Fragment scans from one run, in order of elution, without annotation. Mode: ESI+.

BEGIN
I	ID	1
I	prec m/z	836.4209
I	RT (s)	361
157.1026 = 616
197.1340 = 825
279.2117 = 918
339.2325 = 999
385.1810 = 581
399.2524 = 941
539.2827 = 581
637.3920 = 534
650.4096 = 500
673.9996 = 476
759.4118 = 651
781.3521 = 720
834.4536 = 476
834.5120 = 569
END

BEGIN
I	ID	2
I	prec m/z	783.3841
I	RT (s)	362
144.0945 = 175
171.1364 = 195
481.2803 = 185
542.3393 = 171
603.3278 = 161
694.1705 = 150
721.3920 = 195
723.3570 = 240
741.3599 = 154
779.3897 = 161
781.3286 = 150
781.3973 = 883
781.5048 = 236
783.3806 = 999
END

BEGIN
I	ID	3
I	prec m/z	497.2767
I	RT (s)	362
161.1344 = 647
189.1670 = 436
211.1444 = 436
232.1325 = 844
240.1746 = 493
318.2145 = 450
331.1766 = 450
344.1617 = 479
433.2004 = 521
435.2318 = 535
437.2490 = 999
491.2488 = 464
495.2543 = 985
495.3271 = 703
END

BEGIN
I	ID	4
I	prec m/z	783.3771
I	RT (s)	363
155.0999 = 256
171.1376 = 236
177.1187 = 216
237.1294 = 153
543.3177 = 226
661.3787 = 153
663.3389 = 206
721.3846 = 266
723.3672 = 471
779.3501 = 196
779.3945 = 166
781.3973 = 989
781.4952 = 183
783.3761 = 999
END

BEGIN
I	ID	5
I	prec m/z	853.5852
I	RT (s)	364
89.0606 = 79
133.0876 = 45
242.9547 = 33
435.1365 = 37
673.8793 = 36
675.3766 = 37
696.8585 = 43
762.3654 = 37
837.7506 = 34
849.5505 = 57
850.5339 = 80
850.6249 = 40
851.4522 = 42
853.5909 = 999
END

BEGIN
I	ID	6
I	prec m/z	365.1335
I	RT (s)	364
149.0103 = 82
161.0677 = 121
226.0498 = 69
249.1097 = 82
251.0808 = 115
295.1406 = 88
299.1130 = 92
305.2246 = 118
311.0292 = 105
319.2630 = 85
321.2293 = 79
327.0195 = 85
363.1977 = 98
365.1341 = 999
END

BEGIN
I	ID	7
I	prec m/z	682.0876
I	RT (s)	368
87.0458 = 190
89.0609 = 449
133.0868 = 615
177.1115 = 447
221.1403 = 160
247.2059 = 149
291.2301 = 230
385.1765 = 152
407.2049 = 174
674.7571 = 182
679.4340 = 240
680.1077 = 310
680.4286 = 487
682.0806 = 999
END

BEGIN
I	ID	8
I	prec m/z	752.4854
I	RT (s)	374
227.2003 = 35
228.2048 = 25
551.3063 = 27
748.5292 = 14
749.4495 = 50
749.5351 = 13
749.9496 = 45
750.4511 = 16
752.4854 = 999
END

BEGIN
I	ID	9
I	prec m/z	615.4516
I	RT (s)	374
89.0599 = 55
133.0857 = 60
177.1126 = 32
227.2008 = 999
228.2041 = 169
597.4213 = 193
598.4248 = 63
615.4506 = 207
END

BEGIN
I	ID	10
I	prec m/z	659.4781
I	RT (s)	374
89.0600 = 51
133.0856 = 59
177.1124 = 26
227.2007 = 999
228.2047 = 150
641.4467 = 84
642.4514 = 34
659.4775 = 161
END

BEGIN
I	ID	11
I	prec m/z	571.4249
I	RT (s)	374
89.0601 = 35
133.0858 = 40
177.1123 = 26
227.2008 = 999
228.2046 = 143
553.3951 = 170
554.3988 = 48
571.4252 = 108
END

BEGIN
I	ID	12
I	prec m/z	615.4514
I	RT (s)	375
89.0599 = 43
133.0855 = 53
177.1113 = 31
227.2007 = 999
228.2042 = 147
597.4219 = 190
598.4250 = 65
615.4515 = 224
END

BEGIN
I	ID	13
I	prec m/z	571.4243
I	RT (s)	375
89.0596 = 39
133.0856 = 41
177.1121 = 23
227.2007 = 999
228.2036 = 142
553.3945 = 172
554.3989 = 61
571.4244 = 118
END

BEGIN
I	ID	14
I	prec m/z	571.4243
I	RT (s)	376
89.0598 = 35
133.0863 = 44
227.2007 = 999
228.2043 = 139
553.3954 = 166
554.3975 = 52
571.4250 = 110
END

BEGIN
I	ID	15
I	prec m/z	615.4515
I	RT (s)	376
89.0595 = 52
133.0855 = 49
177.1115 = 22
227.2005 = 999
228.2041 = 170
597.4213 = 146
598.4248 = 52
615.4503 = 167
END

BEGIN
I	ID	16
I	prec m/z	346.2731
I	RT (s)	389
83.0495 = 68
89.0601 = 41
165.0175 = 41
177.1030 = 77
189.0428 = 45
193.0483 = 47
204.1833 = 53
210.0860 = 36
215.1172 = 38
236.0516 = 43
266.2813 = 49
287.0503 = 71
293.2184 = 60
346.2725 = 999
END

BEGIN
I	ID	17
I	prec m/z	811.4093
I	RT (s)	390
511.3057 = 58
569.3574 = 41
571.3237 = 81
632.3442 = 46
691.3605 = 61
749.3997 = 68
751.3920 = 177
752.4011 = 56
807.4230 = 46
808.4927 = 43
808.5452 = 51
809.4307 = 195
809.5139 = 63
811.4147 = 999
END

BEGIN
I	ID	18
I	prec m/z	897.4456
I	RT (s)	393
335.2811 = 88
537.3120 = 55
595.3676 = 86
597.3329 = 97
598.3431 = 57
657.3703 = 76
658.3608 = 83
777.3995 = 53
837.4327 = 244
838.4228 = 114
893.5677 = 143
894.4587 = 55
895.4694 = 279
897.4508 = 999
END

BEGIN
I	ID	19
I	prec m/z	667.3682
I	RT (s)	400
89.0581 = 73
147.1218 = 80
227.1996 = 280
228.2024 = 93
311.2935 = 90
325.2731 = 149
427.2748 = 138
487.3077 = 163
547.3260 = 192
607.3600 = 163
664.3718 = 81
664.4353 = 110
665.3831 = 311
667.3660 = 999
END

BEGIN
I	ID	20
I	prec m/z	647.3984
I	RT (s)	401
81.0303 = 22
147.1182 = 25
177.1116 = 27
325.2682 = 25
345.2797 = 36
405.2892 = 27
585.3593 = 33
643.9078 = 25
644.0067 = 40
644.3829 = 39
644.4681 = 24
644.8486 = 23
645.4137 = 116
647.3979 = 999
END

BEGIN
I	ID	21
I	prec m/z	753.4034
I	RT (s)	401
89.0583 = 115
227.2035 = 83
307.2606 = 86
514.3265 = 82
573.3346 = 176
633.3566 = 100
693.3837 = 287
694.3746 = 126
749.4648 = 287
750.4152 = 148
750.4762 = 374
751.4142 = 432
751.4771 = 226
753.4030 = 999
END

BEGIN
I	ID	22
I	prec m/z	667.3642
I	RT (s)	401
133.0880 = 107
183.1356 = 85
227.2046 = 137
307.2610 = 122
427.2835 = 96
487.3127 = 123
547.3180 = 92
548.3317 = 92
605.3646 = 83
607.3457 = 308
608.3477 = 76
664.3856 = 115
665.3723 = 178
667.3708 = 999
END

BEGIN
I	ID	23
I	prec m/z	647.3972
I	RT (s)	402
81.0721 = 44
188.1039 = 50
255.2331 = 58
266.1512 = 46
285.2579 = 44
337.1686 = 44
345.2816 = 65
348.2920 = 41
571.3474 = 43
644.0162 = 45
644.3934 = 70
645.3165 = 41
645.4091 = 142
647.4005 = 999
END

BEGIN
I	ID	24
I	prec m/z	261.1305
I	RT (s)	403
121.1068 = 77
133.0633 = 99
140.0669 = 107
159.0794 = 49
165.9768 = 60
168.0644 = 93
172.9448 = 66
197.9649 = 44
226.1311 = 82
226.8844 = 79
243.2142 = 68
258.0867 = 66
259.1085 = 90
261.1273 = 999
END

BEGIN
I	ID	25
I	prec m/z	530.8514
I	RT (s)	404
89.0608 = 131
133.0849 = 90
210.1186 = 83
221.1576 = 66
254.2568 = 65
255.2325 = 999
271.1556 = 66
303.1049 = 92
483.3004 = 75
502.1436 = 66
522.3358 = 77
529.2980 = 325
529.3385 = 114
530.8542 = 98
END

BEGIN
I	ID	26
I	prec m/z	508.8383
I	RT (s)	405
89.0597 = 107
102.0691 = 40
133.0878 = 60
211.2103 = 39
227.1992 = 168
255.2316 = 999
256.2378 = 104
315.7148 = 45
327.2036 = 35
500.2742 = 36
500.3275 = 38
506.7697 = 54
507.2954 = 114
508.8345 = 67
END

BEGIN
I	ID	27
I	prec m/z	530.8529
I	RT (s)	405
89.0583 = 105
105.0679 = 88
133.0865 = 144
140.0790 = 57
180.1236 = 54
188.1005 = 69
210.1081 = 69
221.1473 = 78
255.2315 = 999
256.2452 = 111
522.3635 = 127
527.2919 = 58
529.3067 = 156
529.3253 = 187
END

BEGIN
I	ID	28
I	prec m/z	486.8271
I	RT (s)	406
133.0866 = 123
135.1198 = 55
137.1302 = 37
174.0730 = 33
177.1098 = 43
250.1902 = 31
255.2315 = 999
256.2369 = 91
293.2535 = 47
333.1925 = 31
373.2224 = 30
421.2549 = 34
459.1327 = 37
485.2703 = 69
END

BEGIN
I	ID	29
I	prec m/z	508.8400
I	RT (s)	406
87.0466 = 104
95.0850 = 82
188.1031 = 121
211.2049 = 246
221.1380 = 89
227.2007 = 758
228.2021 = 104
255.2310 = 999
256.2344 = 218
395.2273 = 95
447.2767 = 106
506.2914 = 98
507.2969 = 193
508.8399 = 174
END

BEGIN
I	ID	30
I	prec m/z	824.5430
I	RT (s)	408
255.2335 = 16
256.2341 = 19
595.3323 = 30
820.5881 = 12
824.5425 = 999
END

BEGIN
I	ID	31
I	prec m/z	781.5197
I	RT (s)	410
779.5135 = 999
781.5191 = 110
END

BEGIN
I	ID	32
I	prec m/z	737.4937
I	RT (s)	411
735.4871 = 999
737.4936 = 104
END

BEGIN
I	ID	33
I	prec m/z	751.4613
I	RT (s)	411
255.2298 = 27
363.1620 = 16
497.2393 = 22
513.3170 = 24
573.3365 = 18
633.3597 = 19
691.4636 = 118
692.4612 = 37
693.3818 = 40
694.3856 = 21
748.4365 = 25
749.4659 = 645
751.4623 = 999
END

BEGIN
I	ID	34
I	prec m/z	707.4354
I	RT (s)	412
255.2377 = 33
451.2115 = 19
647.4348 = 68
648.4286 = 23
705.4407 = 756
707.4376 = 999
END

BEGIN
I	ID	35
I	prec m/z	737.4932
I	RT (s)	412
735.4875 = 999
737.4956 = 108
END

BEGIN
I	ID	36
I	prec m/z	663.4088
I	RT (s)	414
255.2310 = 15
603.4095 = 70
604.4124 = 17
607.3401 = 15
661.4147 = 712
663.4095 = 999
END

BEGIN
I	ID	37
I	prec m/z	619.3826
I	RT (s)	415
245.9377 = 94
247.9337 = 90
269.9346 = 64
274.9336 = 66
287.9478 = 96
393.9702 = 145
413.9752 = 90
455.9868 = 85
475.9909 = 115
477.9921 = 167
540.0049 = 342
558.0172 = 143
617.3870 = 858
619.3813 = 999
END

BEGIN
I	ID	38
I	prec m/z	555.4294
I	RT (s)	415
89.0604 = 33
133.0878 = 29
255.2317 = 999
256.2353 = 189
537.4012 = 166
538.4063 = 55
555.4303 = 65
END

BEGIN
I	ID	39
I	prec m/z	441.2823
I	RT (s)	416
111.1163 = 10
133.0848 = 9
135.0948 = 9
135.1205 = 10
171.1356 = 12
253.2198 = 9
258.1777 = 14
343.7278 = 13
369.2022 = 10
380.7487 = 11
383.2732 = 14
438.4954 = 17
439.3147 = 9
441.2828 = 999
END

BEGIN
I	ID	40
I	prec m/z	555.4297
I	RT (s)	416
133.0862 = 34
255.2319 = 999
256.2344 = 153
537.4024 = 140
538.4023 = 64
555.4307 = 71
END

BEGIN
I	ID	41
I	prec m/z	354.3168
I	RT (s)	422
77.0053 = 397
95.0144 = 144
99.0629 = 166
117.0694 = 189
119.0504 = 122
123.0784 = 115
131.0883 = 115
201.1661 = 106
313.2950 = 599
314.2854 = 128
331.3051 = 999
332.3010 = 346
338.3529 = 135
354.3174 = 535
END

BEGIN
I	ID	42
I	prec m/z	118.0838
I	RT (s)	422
96.5062 = 68
118.0861 = 999
END

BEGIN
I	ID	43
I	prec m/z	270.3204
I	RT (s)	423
127.0723 = 999
139.1118 = 571
160.9220 = 595
161.0316 = 595
165.1612 = 523
214.1394 = 904
223.2016 = 904
251.0408 = 428
252.2435 = 428
END

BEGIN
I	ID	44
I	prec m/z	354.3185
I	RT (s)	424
81.0743 = 103
89.0408 = 103
99.0631 = 158
107.0814 = 117
113.0708 = 107
190.0414 = 121
243.2161 = 165
271.6974 = 117
285.2612 = 231
313.2903 = 134
331.3011 = 999
332.3004 = 293
338.3380 = 410
354.3207 = 286
END

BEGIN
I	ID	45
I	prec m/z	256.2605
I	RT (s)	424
79.0543 = 24
85.0972 = 28
102.0917 = 52
130.1266 = 28
144.1415 = 18
170.0112 = 21
183.0336 = 36
204.9199 = 23
228.2325 = 15
256.2634 = 999
END

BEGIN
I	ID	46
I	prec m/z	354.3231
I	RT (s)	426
75.0264 = 91
77.0036 = 116
95.0936 = 75
103.0584 = 75
115.0382 = 69
131.0912 = 68
147.0820 = 75
242.2986 = 68
313.2924 = 170
327.1870 = 102
331.3039 = 999
332.3016 = 192
333.3057 = 74
338.3416 = 206
END

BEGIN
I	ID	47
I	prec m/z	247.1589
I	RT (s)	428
124.0865 = 999
125.0904 = 99
129.0718 = 76
134.9836 = 90
176.1089 = 90
178.0597 = 138
178.8962 = 68
194.1231 = 73
203.1328 = 107
212.1428 = 412
221.1506 = 618
222.1389 = 68
224.1576 = 119
230.1377 = 79
END

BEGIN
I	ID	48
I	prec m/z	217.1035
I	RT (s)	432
119.0015 = 39
174.0581 = 43
180.8955 = 35
184.0314 = 50
194.0070 = 112
202.1038 = 48
204.1522 = 61
215.0964 = 60
217.1049 = 999
END

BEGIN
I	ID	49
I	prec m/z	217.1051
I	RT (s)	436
109.1012 = 79
147.0998 = 74
174.8989 = 68
174.9574 = 68
175.9906 = 68
187.8864 = 79
194.0028 = 82
198.1503 = 57
202.1302 = 57
217.1054 = 999
END

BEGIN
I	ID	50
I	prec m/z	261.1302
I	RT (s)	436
110.1040 = 62
220.9161 = 53
237.9599 = 51
251.0793 = 37
252.0275 = 69
259.2799 = 39
261.1336 = 999
END

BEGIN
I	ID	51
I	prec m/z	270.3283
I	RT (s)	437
85.1043 = 146
144.1392 = 238
158.1432 = 246
221.9623 = 146
228.2339 = 999
229.2154 = 154
233.2263 = 177
END

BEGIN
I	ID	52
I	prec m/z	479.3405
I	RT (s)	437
79.0548 = 743
89.0599 = 953
102.0685 = 767
133.0891 = 999
193.1942 = 743
242.2838 = 906
270.2594 = 906
283.1586 = 790
318.0238 = 674
335.1727 = 767
457.2311 = 720
458.3747 = 860
469.2348 = 976
477.0972 = 674
END

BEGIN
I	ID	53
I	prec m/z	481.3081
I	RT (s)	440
89.0581 = 193
90.0641 = 38
131.0718 = 47
133.0861 = 276
146.0896 = 34
161.0621 = 29
177.1130 = 77
221.1362 = 47
282.8815 = 34
283.2635 = 556
284.2637 = 67
478.3018 = 30
479.3352 = 132
481.3079 = 999
END

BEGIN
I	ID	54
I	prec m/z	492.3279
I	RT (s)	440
89.0619 = 86
90.0618 = 46
133.0842 = 81
166.0891 = 79
171.1391 = 55
191.1887 = 53
197.7643 = 54
237.2273 = 46
283.2628 = 999
284.2663 = 142
377.2188 = 75
435.3018 = 75
489.2884 = 50
492.3274 = 98
END

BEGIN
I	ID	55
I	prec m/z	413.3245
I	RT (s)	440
82.9445 = 56
105.0454 = 56
123.1207 = 67
233.0440 = 57
239.0501 = 50
255.1133 = 50
258.1084 = 56
266.8854 = 50
307.2561 = 74
313.2732 = 61
335.1693 = 57
381.2570 = 56
411.2524 = 111
413.3264 = 999
END

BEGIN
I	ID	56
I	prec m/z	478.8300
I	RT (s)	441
89.0589 = 235
133.0894 = 125
155.0983 = 57
166.0856 = 54
177.0428 = 58
177.1138 = 85
196.0856 = 62
197.2264 = 52
283.2612 = 999
284.2675 = 140
309.1963 = 54
339.2255 = 58
390.2183 = 55
459.2824 = 68
END

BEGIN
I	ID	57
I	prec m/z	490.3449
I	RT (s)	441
85.0633 = 81
89.0563 = 88
144.1176 = 90
166.0875 = 109
188.1018 = 100
239.2408 = 128
283.2643 = 999
284.2681 = 325
307.2264 = 85
388.7825 = 90
421.2321 = 81
487.3177 = 135
488.3013 = 346
490.3518 = 93
END

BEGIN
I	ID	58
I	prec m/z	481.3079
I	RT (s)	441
87.0440 = 13
89.0597 = 31
133.0857 = 56
177.1124 = 40
239.2323 = 22
240.1113 = 11
283.2642 = 316
284.2688 = 36
351.2001 = 15
397.2442 = 13
478.2961 = 28
478.7881 = 17
479.3310 = 24
481.3066 = 999
END

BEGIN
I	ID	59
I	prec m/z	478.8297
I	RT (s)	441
87.0491 = 32
133.0854 = 53
134.0922 = 39
144.0735 = 34
177.1095 = 84
178.1075 = 42
188.0935 = 36
196.0837 = 66
240.1110 = 32
283.2632 = 999
284.2661 = 118
388.3040 = 33
467.8310 = 39
470.3250 = 38
END

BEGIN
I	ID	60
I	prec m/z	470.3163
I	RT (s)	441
117.0766 = 75
134.0888 = 69
175.1189 = 71
210.1140 = 175
233.1090 = 63
283.2660 = 999
284.2683 = 250
298.2296 = 65
467.3014 = 126
467.5296 = 173
467.7883 = 75
467.8416 = 63
468.2961 = 114
470.3198 = 147
END

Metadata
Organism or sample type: Homo sapiens
Instrument: maXis
Study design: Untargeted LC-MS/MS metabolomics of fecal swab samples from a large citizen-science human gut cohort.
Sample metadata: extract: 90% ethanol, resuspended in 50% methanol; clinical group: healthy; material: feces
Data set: AmericanGut3K dataset
Keywords: Fecal
Repository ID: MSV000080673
